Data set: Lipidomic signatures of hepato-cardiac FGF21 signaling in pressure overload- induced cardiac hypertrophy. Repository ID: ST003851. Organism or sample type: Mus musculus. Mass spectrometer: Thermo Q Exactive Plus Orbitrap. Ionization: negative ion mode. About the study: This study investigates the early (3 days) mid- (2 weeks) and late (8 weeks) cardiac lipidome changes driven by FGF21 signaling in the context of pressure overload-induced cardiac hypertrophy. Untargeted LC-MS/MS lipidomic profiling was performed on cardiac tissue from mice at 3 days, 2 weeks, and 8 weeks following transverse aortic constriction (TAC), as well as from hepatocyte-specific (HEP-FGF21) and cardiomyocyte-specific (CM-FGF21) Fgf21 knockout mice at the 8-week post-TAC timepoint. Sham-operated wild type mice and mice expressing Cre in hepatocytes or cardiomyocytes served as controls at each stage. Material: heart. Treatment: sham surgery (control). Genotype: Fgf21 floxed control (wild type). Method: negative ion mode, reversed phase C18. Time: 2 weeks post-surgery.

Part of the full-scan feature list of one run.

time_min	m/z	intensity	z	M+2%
2.92	391.002	7.1e4	-	-
2.92	597.056	6.3e4	-	-
2.94	260.899	2.2e5	-	-
2.94	514.224	2.0e5	1	-
2.94	199.864	1.9e5	-	-
2.94	202.858	1.1e5	-	-
2.94	190.858	1.1e5	-	-
2.94	293.176	1.0e5	-	-
2.94	333.019	9.8e4	-	-
2.94	515.015	8.0e4	-	-
2.94	487.021	7.9e4	-	-
2.94	156.897	7.4e4	-	-
2.94	825.074	7.1e4	1	-
2.94	633.037	6.8e4	-	-
2.94	511.040	6.6e4	-	-
2.94	527.035	6.5e4	-	-
2.94	591.028	6.4e4	-	-
2.94	431.016	6.3e4	-	-
2.94	655.041	6.3e4	-	-
2.96	332.827	1.5e5	-	-
2.96	565.715	8.8e4	-	-
2.96	465.018	8.3e4	-	-
2.96	227.907	8.2e4	-	-
2.96	440.224	8.1e4	-	-
2.96	495.029	7.1e4	-	-
2.96	331.829	6.6e4	-	-
2.96	645.130	6.2e4	-	-
2.97	722.600	1.8e5	-	-
2.97	843.491	1.3e5	-	-
2.97	314.861	1.3e5	-	-
2.97	780.523	1.3e5	1	-
2.97	297.153	1.1e5	-	-
2.97	265.148	9.3e4	-	-
2.97	528.187	9.0e4	-	-
2.97	840.490	8.9e4	-	-
2.97	842.491	8.9e4	-	-
2.97	469.030	8.9e4	-	-
2.97	455.014	6.9e4	-	-
2.97	379.021	6.4e4	-	-
2.97	581.024	6.3e4	-	-
2.97	906.014	6.2e4	1	-
2.97	845.493	6.2e4	-	-
2.98	455.233	2.7e5	1	-
2.98	339.201	2.2e5	-	-
2.98	343.853	1.9e5	-	-
2.98	531.187	1.7e5	-	-
2.98	340.860	1.4e5	-	-
2.98	529.185	1.0e5	-	-
2.98	340.941	9.5e4	-	-
2.98	841.490	8.8e4	-	-
2.98	837.491	7.8e4	-	-
2.98	313.863	7.0e4	-	-
2.98	168.991	6.7e4	-	-
2.98	882.551	6.5e4	-	-
2.99	243.953	1.0e5	-	-
2.99	491.784	9.9e4	1	-
2.99	433.012	9.5e4	-	-
2.99	489.789	9.5e4	-	-
2.99	757.085	7.7e4	-	-
2.99	519.187	7.2e4	-	-
2.99	403.021	6.9e4	-	-
2.99	513.036	6.4e4	-	-
3.00	403.307	1.7e5	1	-
3.00	490.786	1.3e5	-	-
3.00	373.011	1.1e5	-	-
3.00	273.017	1.1e5	-	-
3.00	447.028	8.7e4	-	-
3.00	297.163	8.4e4	-	-
3.00	170.832	8.3e4	-	-
3.00	369.036	7.8e4	-	-
3.00	530.188	7.2e4	-	-
3.00	525.188	7.2e4	-	-
3.00	257.907	6.4e4	-	-
3.00	607.041	6.2e4	-	-
3.01	259.904	1.4e5	-	-
3.01	351.009	1.3e5	-	-
3.01	473.283	1.2e5	-	-
3.01	405.017	1.1e5	-	-
3.01	337.030	1.0e5	-	-
3.01	529.031	9.2e4	-	-
3.01	371.015	9.1e4	-	-
3.01	497.025	8.5e4	-	-
3.01	324.895	7.7e4	-	-
3.01	481.333	7.2e4	-	-
3.01	314.866	6.5e4	-	-
3.01	260.999	6.5e4	-	-
3.02	220.887	1.3e5	-	-
3.02	222.884	8.8e4	-	-
3.02	308.998	8.5e4	-	-
3.02	192.855	8.4e4	-	-
3.02	365.025	7.2e4	-	-
3.02	195.007	7.2e4	-	-
3.02	561.037	7.1e4	-	-
3.02	395.015	7.0e4	-	-
3.02	381.020	6.3e4	-	-
3.02	277.011	6.3e4	-	-
3.02	621.038	6.1e4	-	-
3.02	577.032	6.1e4	-	-
3.03	212.997	9.2e4	-	-
3.03	192.989	8.9e4	-	-
3.03	401.006	8.7e4	-	-
3.03	559.022	7.9e4	-	-
3.03	543.047	7.5e4	-	-
3.03	453.018	7.4e4	-	-
3.03	423.009	7.3e4	-	-
3.03	533.043	6.6e4	-	-
3.03	551.034	6.2e4	-	-
3.04	323.014	1.2e5	-	-
3.04	245.004	9.9e4	-	-
3.04	579.028	7.6e4	-	-
3.04	467.034	6.8e4	-	-
3.04	227.013	6.8e4	-	-
3.16	417.877	8.8e4	-	-
3.19	492.347	1.3e5	1	-
3.24	839.488	1.5e5	1	17
3.32	256.955	7.2e4	-	-
3.33	815.488	1.2e5	1	-
3.34	511.277	1.1e5	1	-
3.49	866.556	1.9e5	1	16
3.49	864.541	9.1e4	1	-
3.52	791.488	1.2e5	1	-
3.53	882.552	1.1e5	1	-
3.56	624.425	2.1e5	1	-
3.59	650.441	6.6e4	1	-
3.61	767.488	9.3e4	1	-
3.65	778.504	9.2e4	1	-
3.65	197.856	7.9e4	-	-
3.65	776.488	6.1e4	1	-
3.68	300.785	8.2e4	-	-
3.72	230.988	6.3e4	-	-
3.74	879.504	6.8e4	1	-
3.76	804.520	8.4e4	-	-
3.78	415.212	9.8e4	-	-
3.78	212.997	7.2e4	-	-
3.78	633.438	6.7e4	-	-
3.78	230.988	6.3e4	-	-
3.79	340.941	1.1e5	-	-
3.79	365.025	7.7e4	-	-
3.80	456.833	9.7e4	-	-
3.80	415.022	8.1e4	-	-
3.80	245.004	7.3e4	-	-
3.80	369.036	6.9e4	-	-
3.80	491.784	6.9e4	-	-
3.80	428.188	6.1e4	-	-
3.81	412.193	2.2e5	1	-
3.81	511.277	1.7e5	-	-
3.81	526.170	1.3e5	-	-
3.81	242.906	1.1e5	-	-
3.81	201.940	8.1e4	-	-
3.81	305.023	6.9e4	-	-
3.81	445.012	6.3e4	-	-
3.84	337.030	8.9e4	-	-
3.85	487.021	7.6e4	-	-
3.87	855.504	7.5e4	1	-
3.89	409.206	6.9e4	-	-
3.97	299.777	7.4e4	-	-
4.04	234.820	9.3e4	-	-
4.05	793.504	1.8e5	1	-
4.05	882.552	6.2e4	1	-
4.06	662.465	7.0e4	1	-
4.09	782.478	2.1e5	1	15
4.09	867.520	1.4e5	1	-
4.10	843.520	1.2e5	1	-
4.10	854.499	9.1e4	-	-
4.12	819.520	1.6e5	1	-
4.13	905.520	1.0e5	1	-
4.15	245.004	6.3e4	-	-
4.15	346.178	6.2e4	-	-
4.20	880.515	2.8e5	-	-
4.28	200.851	1.6e5	-	-
4.30	822.531	1.9e5	1	14
4.32	778.504	6.2e4	1	-
4.33	831.503	8.1e4	1	-
4.37	830.499	1.0e5	-	-
4.39	855.504	1.5e5	1	-
4.39	894.589	9.8e4	1	-
4.43	244.897	1.2e5	-	-
4.43	793.504	6.9e4	1	-
4.44	817.504	1.4e5	1	-
4.44	446.804	6.9e4	-	-
4.46	183.916	6.3e4	-	-
4.46	212.997	6.3e4	-	-
4.47	821.591	1.0e5	1	-
4.48	230.988	6.3e4	-	-
4.49	220.887	1.1e5	-	-
4.49	795.520	7.5e4	-	-
4.49	717.473	7.3e4	1	-
4.50	1021.476	8.4e4	1	-
4.51	287.904	2.0e5	-	-
4.51	758.478	6.3e4	1	-
4.52	399.887	6.5e4	-	-
4.54	882.551	9.2e4	1	-
4.54	772.515	7.7e4	-	-
4.55	283.782	9.8e4	-	-
4.61	243.899	1.3e5	-	-
4.62	222.884	6.4e4	-	-
4.63	652.457	2.3e5	-	-
4.63	807.539	8.0e4	-	-
4.64	217.878	1.2e5	-	-
4.64	219.832	1.8e5	-	-
4.65	806.536	1.5e5	-	-
4.65	653.460	7.6e4	-	-
4.66	804.520	1.1e5	1	-
4.66	277.875	1.1e5	-	-
4.66	743.488	1.0e5	1	-
4.66	230.987	6.2e4	-	-
4.69	402.881	1.2e5	-	-
4.70	349.817	1.3e5	-	-
4.71	322.798	1.0e5	-	-
4.72	324.795	7.0e4	-	-
4.72	597.056	6.4e4	-	-
4.72	385.031	6.1e4	-	-
4.73	245.004	8.2e4	-	-
4.73	243.914	6.4e4	-	-
4.73	247.020	6.2e4	-	-
4.74	259.001	1.9e5	-	-
4.74	332.827	1.8e5	-	-
4.74	933.423	1.7e5	1	-
4.74	1071.492	1.1e5	1	-
4.74	1070.492	6.3e4	-	-
4.75	359.846	1.7e5	-	-
4.75	212.997	9.1e4	-	-
4.75	884.419	7.1e4	-	-
4.75	401.042	6.5e4	-	-
4.75	531.027	6.4e4	-	-
4.75	207.138	6.1e4	-	-
4.76	938.593	8.5e4	1	-
4.76	230.988	7.7e4	-	-
4.76	932.425	7.1e4	-	-
4.77	860.546	1.5e5	1	-
4.77	762.509	7.6e4	-	-
4.77	244.917	6.7e4	-	-
4.80	229.861	1.3e5	-	-
4.80	216.846	9.2e4	-	-
4.81	240.990	7.5e4	-	-
4.82	734.478	6.6e4	-	-
4.83	409.312	1.8e5	1	-
4.83	212.997	9.6e4	-	-
4.83	230.988	7.4e4	-	-
4.83	288.904	6.9e4	-	-
4.84	213.851	6.9e4	-	-
4.85	183.855	7.3e4	-	-
4.86	874.562	2.6e5	1	-
4.86	834.531	1.4e5	1	-
4.87	245.004	8.3e4	-	-
4.88	795.520	6.6e4	-	-
4.88	936.508	6.4e4	-	-
4.90	971.460	1.0e5	1	-
4.95	358.848	8.7e4	-	-
4.96	722.499	6.3e4	-	-
4.98	856.551	1.4e5	1	-
4.98	212.997	8.9e4	-	-
4.98	821.535	6.2e4	-	-
4.99	973.476	8.0e4	1	-
4.99	230.988	7.9e4	-	-
5.00	226.909	6.1e4	-	-
5.01	367.021	6.8e4	-	-
5.01	331.829	6.4e4	-	-
5.02	343.853	1.1e5	-	-
5.03	341.858	2.6e5	-	-
5.03	238.995	9.4e4	-	-
5.03	804.499	7.1e4	-	-
5.03	230.988	6.9e4	-	-
5.03	173.002	6.7e4	-	-
5.04	772.494	1.3e5	1	-
5.04	202.993	1.1e5	-	-
5.04	319.003	9.1e4	-	-
5.04	549.038	7.2e4	-	-
5.06	749.546	9.8e4	1	-
5.06	210.916	6.6e4	-	-
5.07	301.956	1.2e5	-	-
5.07	788.525	9.9e4	-	-
5.07	334.824	6.2e4	-	-
5.07	346.879	6.1e4	-	-
5.08	320.998	6.9e4	-	-
5.08	319.039	6.2e4	-	-
5.10	806.499	2.1e5	1	-
5.10	230.988	6.8e4	-	-
5.11	860.547	1.3e5	1	-
5.11	245.004	9.1e4	-	-
5.12	314.861	1.0e5	-	-
5.12	284.997	7.5e4	-	-
5.12	445.032	6.1e4	-	-
5.13	997.476	1.9e5	1	-
5.13	858.566	1.1e5	1	-
5.13	365.005	7.6e4	-	-
5.13	266.990	6.6e4	-	-
5.13	169.086	6.3e4	-	-
5.13	385.031	6.2e4	-	-
5.14	996.477	1.2e5	-	-
5.14	962.523	1.0e5	1	-
5.14	916.533	7.5e4	-	-
5.14	190.993	6.9e4	-	-
5.14	651.028	6.8e4	-	-
5.14	227.013	6.2e4	-	-
5.15	786.510	1.5e5	-	-
5.15	748.514	9.9e4	-	-
5.15	425.026	6.6e4	-	-
5.15	563.016	6.5e4	-	-
5.17	960.444	7.4e4	-	-
5.18	787.513	8.6e4	-	-
5.18	245.004	7.3e4	-	-
5.21	217.009	7.0e4	-	-
5.22	180.988	1.2e5	-	-
5.22	385.012	7.2e4	-	-
5.22	287.013	7.1e4	-	-
5.23	212.997	9.0e4	-	-
5.23	277.011	7.4e4	-	-
5.23	621.038	6.4e4	-	-
5.24	241.010	1.8e5	-	-
5.24	862.562	8.4e4	-	-
5.24	413.026	7.5e4	-	-
5.24	467.014	6.7e4	-	-
5.25	543.047	9.6e4	-	-
5.25	154.991	9.0e4	-	-
5.25	298.996	8.5e4	-	-
5.25	255.026	8.1e4	-	-
5.27	391.002	8.5e4	-	-
5.27	661.032	6.9e4	-	-
5.27	399.027	6.8e4	-	-
5.27	409.031	6.5e4	-	-
5.27	377.025	6.5e4	-	-
5.27	345.018	6.1e4	-	-
5.28	942.549	1.8e5	-	-
5.28	212.997	1.1e5	-	-
5.28	198.941	1.1e5	-	-
5.28	429.037	9.8e4	-	-
5.28	245.004	9.7e4	-	-
5.28	401.043	9.3e4	-	-
5.28	525.056	8.0e4	-	-
5.28	481.013	7.9e4	-	-
5.28	601.031	7.9e4	-	-
5.28	208.984	7.3e4	-	-
5.28	195.006	7.0e4	-	-
5.28	381.000	6.8e4	-	-
5.28	471.027	6.5e4	-	-
5.28	417.037	6.2e4	-	-
5.28	637.050	6.1e4	-	-
5.29	1022.492	2.6e5	-	-
5.29	736.494	2.1e5	1	-
5.29	301.012	1.0e5	-	-
5.29	180.972	9.7e4	-	-
5.29	683.035	7.3e4	-	-
5.29	635.054	7.2e4	-	-
5.29	591.048	6.9e4	-	-
5.29	379.021	6.6e4	-	-
5.29	503.016	6.5e4	-	-
5.30	828.519	2.1e5	1	-
5.30	369.036	1.0e5	-	-
5.30	459.028	6.6e4	-	-
5.31	989.541	2.3e5	1	-
5.31	162.892	2.1e5	-	-
5.31	204.939	1.5e5	-	-
5.31	293.176	1.2e5	-	-
5.31	509.024	1.1e5	-	-
5.31	230.988	1.0e5	-	-
5.31	395.015	9.9e4	-	-
5.31	483.009	9.5e4	-	-
5.31	223.019	8.4e4	-	-
5.31	689.063	8.4e4	-	-
5.31	239.014	7.4e4	-	-
5.31	347.034	7.3e4	-	-
5.31	659.035	7.2e4	-	-
5.31	435.008	6.7e4	-	-
5.31	255.006	6.4e4	-	-
5.31	287.033	6.3e4	-	-
5.32	763.512	1.2e5	-	-
5.32	891.551	1.1e5	1	-
5.32	427.021	1.0e5	-	-
5.32	633.037	9.7e4	-	-
5.32	202.939	9.6e4	-	-
5.32	495.029	9.6e4	-	-
5.32	657.056	9.5e4	-	-
5.32	547.022	8.8e4	-	-
5.32	161.893	8.5e4	-	-
5.32	679.059	8.5e4	-	-
5.32	577.032	8.4e4	-	-
5.32	693.038	8.4e4	-	-
5.32	605.025	8.0e4	-	-
5.32	493.012	7.8e4	-	-
5.32	433.049	7.8e4	-	-
5.32	429.018	7.6e4	-	-
5.32	593.044	7.4e4	-	-
5.32	231.008	7.0e4	-	-
5.32	219.004	6.7e4	-	-
5.32	595.040	6.5e4	-	-
5.32	249.016	6.3e4	-	-
5.33	864.532	1.9e5	1	39
5.33	160.891	1.5e5	-	-
5.33	158.892	1.1e5	-	-
5.33	289.012	8.3e4	-	-
5.33	559.022	8.0e4	-	-
5.33	381.020	8.0e4	-	-
5.33	511.021	6.8e4	-	-
5.33	260.999	6.7e4	-	-
5.34	173.925	1.8e5	-	-
5.34	816.546	1.2e5	-	-
5.34	417.017	9.0e4	-	-
5.34	483.046	8.7e4	-	-
5.34	190.887	8.6e4	-	-
